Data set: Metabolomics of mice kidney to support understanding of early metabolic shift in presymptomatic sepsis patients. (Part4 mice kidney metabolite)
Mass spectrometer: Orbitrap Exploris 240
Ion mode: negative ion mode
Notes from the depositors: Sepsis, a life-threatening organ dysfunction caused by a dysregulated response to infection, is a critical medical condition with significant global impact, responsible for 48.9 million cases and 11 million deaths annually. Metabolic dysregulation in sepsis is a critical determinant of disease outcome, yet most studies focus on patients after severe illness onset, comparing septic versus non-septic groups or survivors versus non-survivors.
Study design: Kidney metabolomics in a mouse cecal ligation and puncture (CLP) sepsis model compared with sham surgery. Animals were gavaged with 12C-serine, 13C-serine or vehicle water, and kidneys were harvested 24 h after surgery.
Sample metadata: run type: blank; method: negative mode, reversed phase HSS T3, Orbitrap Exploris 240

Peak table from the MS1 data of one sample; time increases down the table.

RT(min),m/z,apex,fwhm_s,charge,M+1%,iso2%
14.19,136.906,3.5e4,35,-,-,-
14.19,191.946,3.3e4,10,-,-,-
14.21,579.813,4.2e4,23,-,-,-
14.21,498.850,4.0e4,9,-,-,-
14.21,414.851,3.9e4,27,-,-,-
14.21,463.890,3.6e4,16,-,-,-
14.21,276.896,3.5e4,11,-,-,-
14.21,274.960,3.2e4,6,-,-,-
14.21,517.779,3.0e4,8,-,-,-
14.21,172.830,2.8e4,9,-,-,-
14.21,306.908,2.7e4,3,-,-,-
14.22,178.961,3.6e4,6,-,-,-
14.22,216.870,3.5e4,15,-,-,-
14.22,594.838,3.3e4,6,-,-,-
14.22,522.776,2.8e4,8,-,-,-
14.23,462.878,6.0e4,13,-,-,-
14.24,285.853,4.1e4,20,-,-,-
14.24,84.991,3.2e4,26,-,-,-
14.24,308.864,3.1e4,4,-,-,-
14.24,239.870,3.0e4,9,-,-,-
14.24,187.098,2.9e4,9,-,-,-
14.24,538.801,2.7e4,6,-,-,-
14.25,324.835,4.2e4,32,-,-,-
14.25,518.831,3.1e4,5,-,-,-
14.26,182.902,4.2e4,20,-,-,-
14.26,619.767,3.8e4,43,-,-,-
14.26,270.971,3.7e4,11,-,-,-
14.26,266.896,3.4e4,21,-,-,-
14.26,248.922,2.6e4,7,-,-,-
14.27,130.984,3.4e4,12,-,-,-
14.28,292.883,4.0e4,12,-,-,-
14.28,793.689,3.1e4,3,-,-,-
14.28,325.907,3.1e4,11,-,-,-
14.29,142.929,1.1e5,3,-,-,-
14.29,500.784,9.9e4,4,-,-,-
14.29,365.884,6.1e4,19,-,-,-
14.29,262.858,5.9e4,12,-,-,-
14.29,131.935,5.9e4,48,-,-,-
14.29,482.811,5.8e4,8,-,-,-
14.29,583.811,4.8e4,6,-,-,-
14.29,489.827,4.4e4,20,-,-,-
14.29,611.718,4.0e4,3,-,-,-
14.29,236.920,2.8e4,9,-,-,-
14.30,101.981,3.5e4,8,-,-,-
14.30,278.890,3.3e4,7,-,-,-
14.30,617.767,3.2e4,5,-,-,-
14.30,218.861,2.7e4,6,-,-,-
14.31,257.920,3.9e4,28,-,-,-
14.31,178.904,3.5e4,6,-,-,-
14.31,672.780,3.3e4,7,-,-,-
14.33,231.871,3.5e4,22,-,-,-
14.33,624.754,3.3e4,15,-,-,-
14.33,232.840,3.2e4,8,-,-,-
14.33,215.921,2.9e4,5,-,-,-
14.34,128.871,3.1e4,9,-,-,-
14.35,346.863,3.7e4,13,-,-,-
14.35,151.884,3.3e4,9,-,-,-
14.35,199.887,2.7e4,15,-,-,-
14.36,175.962,6.2e4,26,-,-,-
14.36,297.864,5.4e4,11,-,-,-
14.36,367.877,3.0e4,9,-,-,-
14.36,195.811,2.8e4,11,-,-,-
14.37,297.925,5.2e4,32,-,-,-
14.37,312.172,4.7e4,92,-,-,-
14.37,193.839,3.5e4,13,-,-,-
14.37,189.858,3.3e4,8,-,-,-
14.37,100.953,3.3e4,11,-,-,-
14.37,437.814,3.1e4,12,-,-,-
14.37,594.838,3.0e4,3,-,-,-
14.38,473.191,5.2e4,16,-,-,-
14.38,544.818,4.3e4,8,-,-,-
14.38,210.916,3.7e4,12,-,-,-
14.38,542.180,3.5e4,11,-,-,-
14.38,624.708,3.4e4,7,-,-,-
14.38,159.947,3.1e4,9,-,-,-
14.38,404.954,2.9e4,5,-,-,-
14.38,172.830,2.8e4,9,-,-,-
14.39,349.866,6.1e4,29,-,-,-
14.39,402.867,5.1e4,40,-,-,-
14.39,355.849,3.1e4,6,-,-,-
14.40,181.908,3.2e4,8,-,-,-
14.40,327.832,3.1e4,13,-,-,-
14.40,519.778,2.7e4,12,-,-,-
14.40,388.890,2.6e4,5,-,-,-
14.41,598.854,3.9e4,125,-,-,-
14.41,134.875,3.8e4,6,-,-,-
14.41,224.909,3.7e4,14,-,-,-
14.41,261.881,3.4e4,11,-,-,-
14.41,507.835,3.2e4,5,-,-,-
14.41,678.796,3.2e4,13,-,-,-
14.41,186.934,2.8e4,9,-,-,-
14.42,444.106,8.9e4,14,-,-,-
14.42,414.851,4.0e4,11,-,-,-
14.42,587.125,3.0e4,4,-,-,-
14.44,142.929,1.3e5,3,-,-,-
14.44,223.902,1.2e5,38,-,-,-
14.44,136.892,1.2e5,5,-,-,-
14.44,230.869,8.0e4,7,-,-,-
14.44,428.187,7.3e4,12,1,32,-
14.44,410.198,6.6e4,14,-,-,-
14.44,487.170,6.4e4,14,-,-,-
14.44,466.161,6.1e4,15,-,-,-
14.44,202.929,6.0e4,19,-,-,-
14.44,116.921,6.0e4,11,-,-,-
14.44,480.179,5.6e4,12,-,-,-
14.44,283.264,3.3e4,5,-,-,-
14.44,141.936,3.2e4,22,-,-,-
14.44,520.909,2.9e4,7,-,-,-
14.44,276.896,2.7e4,5,-,-,-
14.45,440.156,6.7e4,10,-,-,-
14.45,712.458,6.5e4,10,-,-,-
14.45,575.125,4.4e4,16,-,-,-
14.45,191.932,4.2e4,9,-,-,-
14.45,187.889,4.0e4,7,-,-,-
14.45,188.888,3.9e4,11,-,-,-
14.45,451.187,3.9e4,9,-,-,-
14.45,166.994,3.6e4,5,-,-,-
14.45,644.850,3.5e4,7,-,-,-
14.45,672.780,3.3e4,5,-,-,-
14.45,136.872,2.9e4,5,-,-,-
14.45,206.966,2.9e4,7,-,-,-
14.45,216.883,2.7e4,4,-,-,-
14.46,454.135,1.3e5,16,1,26,65
14.46,470.198,8.3e4,9,-,-,-
14.46,633.166,7.2e4,15,-,-,-
14.46,445.239,5.7e4,14,-,-,-
14.46,398.887,4.5e4,4,-,-,-
14.46,503.156,3.5e4,13,-,-,-
14.46,340.203,3.5e4,15,-,-,-
14.46,184.890,2.9e4,8,-,-,-
14.46,455.786,2.9e4,5,-,-,-
14.47,446.103,7.3e4,20,-,-,-
14.47,527.807,6.4e4,15,-,-,-
14.47,597.790,5.2e4,5,-,-,-
14.47,104.929,4.3e4,26,-,-,-
14.47,191.946,3.0e4,14,-,-,-
14.47,248.922,2.8e4,12,-,-,-
14.48,414.195,6.0e4,16,-,-,-
14.48,463.162,2.7e4,5,-,-,-
14.49,250.884,3.3e4,6,-,-,-
14.50,450.184,1.2e5,14,-,-,-
14.50,175.962,6.7e4,18,-,-,-
14.50,619.767,4.1e4,7,-,-,-
14.50,477.141,3.5e4,10,-,-,-
14.50,210.916,3.4e4,3,-,-,-
14.50,325.906,2.7e4,3,-,-,-
14.51,468.816,3.2e4,18,-,-,-
14.51,187.098,3.1e4,9,-,-,-
14.52,355.158,4.7e4,18,-,-,-
14.52,158.901,3.2e4,5,-,-,-
14.52,187.904,3.0e4,5,-,-,-
14.53,147.935,2.7e4,5,-,-,-
14.55,278.890,3.6e4,26,-,-,-
14.56,168.836,4.4e4,32,-,-,-
14.56,550.799,3.5e4,9,-,-,-
14.56,130.940,2.6e4,5,-,-,-
14.57,463.891,3.7e4,11,-,-,-
14.57,149.004,3.4e4,12,-,-,-
14.57,203.074,3.2e4,6,-,-,-
14.57,218.952,2.7e4,6,-,-,-
14.58,216.883,3.5e4,6,-,-,-
14.58,553.876,3.3e4,5,-,-,-
14.58,500.784,3.0e4,14,-,-,-
14.58,101.981,2.7e4,7,-,-,-
14.58,525.771,2.6e4,8,-,-,-
14.59,342.825,3.5e4,6,-,-,-
14.59,417.849,3.0e4,5,-,-,-
14.59,493.819,3.0e4,5,-,-,-
14.60,159.947,3.2e4,14,-,-,-
14.60,396.877,2.7e4,14,-,-,-
14.61,256.867,4.0e4,7,-,-,-
14.61,276.896,3.4e4,16,-,-,-
14.61,147.942,2.8e4,14,-,-,-
14.62,297.864,6.1e4,7,-,-,-
14.62,305.860,4.1e4,36,-,-,-
14.62,147.939,4.1e4,15,-,-,-
14.62,597.790,4.0e4,7,-,-,-
14.62,280.869,3.6e4,5,-,-,-
14.62,218.861,3.1e4,5,-,-,-
14.63,204.974,2.6e4,7,-,-,-
14.64,289.895,3.4e4,15,-,-,-
14.64,173.876,3.2e4,3,-,-,-
14.65,489.826,4.3e4,28,-,-,-
14.65,561.865,3.4e4,12,-,-,-
14.65,327.906,3.2e4,19,-,-,-
14.65,178.904,2.8e4,10,-,-,-
14.65,507.800,2.7e4,11,-,-,-
14.65,239.870,2.5e4,6,-,-,-
14.67,604.793,4.5e4,16,-,-,-
14.67,216.870,4.0e4,18,-,-,-
14.67,619.767,2.8e4,11,-,-,-
14.68,115.903,4.7e4,25,-,-,-
14.68,306.925,3.7e4,5,-,-,-
14.68,355.158,3.3e4,3,-,-,-
14.68,261.881,2.9e4,13,-,-,-
14.69,216.883,3.7e4,6,-,-,-
14.69,324.835,3.7e4,18,-,-,-
14.69,251.938,3.3e4,28,-,-,-
14.69,722.793,3.1e4,11,-,-,-
14.69,520.911,2.9e4,12,-,-,-
14.69,248.922,2.8e4,4,-,-,-
14.69,211.925,2.7e4,16,-,-,-
14.69,624.707,2.5e4,4,-,-,-
14.70,343.893,3.1e4,14,-,-,-
14.70,233.890,3.1e4,14,-,-,-
14.70,206.979,2.6e4,5,-,-,-
14.71,474.781,3.4e4,14,-,-,-
14.71,251.914,3.2e4,8,-,-,-
14.71,793.691,3.1e4,7,-,-,-
14.72,172.830,3.2e4,9,-,-,-
14.73,223.902,9.8e4,6,-,-,-
14.73,353.849,4.3e4,31,-,-,-
14.73,274.960,3.6e4,10,-,-,-
14.73,672.780,3.3e4,11,-,-,-
14.73,155.897,3.1e4,5,-,-,-
14.73,187.097,3.0e4,15,-,-,-
14.74,191.932,3.9e4,11,-,-,-
14.74,232.840,3.3e4,13,-,-,-
14.74,157.863,3.0e4,16,-,-,-
14.75,557.871,4.3e4,32,-,-,-
14.75,340.203,3.6e4,5,-,-,-
14.75,166.994,2.6e4,9,-,-,-
14.76,591.764,3.3e4,5,-,-,-
14.76,199.894,3.3e4,5,-,-,-
14.76,102.957,3.2e4,13,-,-,-
14.78,270.971,3.5e4,16,-,-,-
14.78,195.811,3.3e4,12,-,-,-
14.78,136.906,3.1e4,38,-,-,-
14.79,339.807,3.9e4,16,-,-,-
14.79,154.974,3.7e4,30,-,-,-
14.79,218.868,3.2e4,8,-,-,-
14.79,215.922,2.8e4,9,-,-,-
14.80,101.981,2.7e4,11,-,-,-
14.80,188.888,2.7e4,11,-,-,-
14.80,650.868,2.6e4,11,-,-,-
14.81,330.899,4.4e4,40,-,-,-
14.81,130.984,3.5e4,8,-,-,-
14.81,297.925,3.5e4,7,-,-,-
14.81,418.846,3.2e4,3,-,-,-
14.81,218.861,2.5e4,4,-,-,-
14.82,209.928,4.0e4,11,-,-,-
14.82,191.946,2.6e4,5,-,-,-
14.83,230.905,3.4e4,11,-,-,-
14.83,218.817,2.9e4,9,-,-,-
14.84,410.364,3.2e4,5,-,-,-
14.84,426.172,2.9e4,7,-,-,-
14.85,173.876,3.3e4,5,-,-,-
14.85,204.018,3.1e4,11,-,-,-
14.85,221.843,2.8e4,5,-,-,-
14.86,223.901,9.7e4,7,-,-,-
14.86,158.901,4.4e4,5,-,-,-
14.86,187.904,3.3e4,7,-,-,-
14.87,673.743,5.2e4,16,-,-,-
14.87,374.132,3.8e4,19,-,-,-
14.87,115.903,3.3e4,5,-,-,-
14.87,178.949,3.2e4,11,-,-,-
14.87,206.966,2.8e4,16,-,-,-
14.89,527.807,9.5e4,3,-,-,-
14.89,132.923,9.3e4,3,-,-,-
14.89,297.864,4.7e4,10,-,-,-
14.89,583.810,4.6e4,7,-,-,-
14.89,778.711,4.3e4,7,-,-,-
14.89,550.799,3.7e4,14,-,-,-
14.89,519.777,3.6e4,8,-,-,-
14.89,290.890,3.4e4,43,-,-,-
14.89,309.857,3.1e4,11,-,-,-
14.89,641.777,3.0e4,7,-,-,-
14.89,482.811,2.9e4,5,-,-,-
14.89,293.178,2.6e4,5,-,-,-
14.90,216.883,3.5e4,9,-,-,-
14.91,136.872,3.0e4,7,-,-,-
14.91,84.991,3.0e4,23,-,-,-
14.91,117.929,2.7e4,9,-,-,-
14.92,210.916,3.7e4,5,-,-,-
14.92,474.780,3.1e4,4,-,-,-
14.93,414.851,3.1e4,24,-,-,-
14.94,251.852,2.8e4,4,-,-,-
14.95,343.893,2.7e4,4,-,-,-
